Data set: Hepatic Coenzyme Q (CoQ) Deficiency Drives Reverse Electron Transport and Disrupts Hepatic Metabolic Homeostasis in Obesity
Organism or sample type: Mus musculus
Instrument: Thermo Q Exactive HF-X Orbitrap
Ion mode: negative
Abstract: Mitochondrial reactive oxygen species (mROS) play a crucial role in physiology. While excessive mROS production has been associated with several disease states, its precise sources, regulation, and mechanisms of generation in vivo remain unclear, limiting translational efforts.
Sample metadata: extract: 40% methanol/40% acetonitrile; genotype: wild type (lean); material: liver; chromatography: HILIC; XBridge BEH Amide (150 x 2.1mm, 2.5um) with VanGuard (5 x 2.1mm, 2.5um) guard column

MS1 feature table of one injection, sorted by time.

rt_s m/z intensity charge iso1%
112 145.087 1.1e5 - -
112 742.542 1.1e5 1 56
112 145.077 1.0e5 - -
112 200.130 9.4e4 - -
112 761.585 6.4e4 - -
112 331.192 5.8e4 - -
112 792.578 4.4e4 1 52
112 722.515 3.5e4 - -
112 159.103 2.6e4 - -
112 227.129 2.3e4 - -
112 351.218 2.0e4 - -
113 361.202 1.7e5 - -
113 248.079 1.5e5 - -
113 335.223 1.2e5 - -
113 165.056 7.2e4 - -
113 115.040 6.7e4 - -
113 159.030 2.5e4 - -
114 269.746 1.9e5 - -
114 265.750 1.5e5 - -
114 136.967 1.1e5 - -
114 333.207 8.2e4 - -
114 271.744 5.8e4 - -
114 186.114 5.6e4 - -
114 227.794 5.3e4 - -
114 349.203 3.4e4 - -
116 103.957 2.2e5 - -
116 149.945 1.8e5 - -
116 105.955 8.8e4 - -
116 524.300 7.3e4 - -
116 276.714 5.3e4 - -
116 621.306 5.1e4 - -
116 278.711 4.0e4 - -
116 140.925 3.1e4 - -
116 204.067 3.0e4 - -
116 116.900 2.6e4 - -
116 280.710 2.5e4 - -
116 160.849 2.1e4 - -
116 274.716 1.9e4 - -
116 94.975 1.9e4 - -
116 141.110 1.8e4 - -
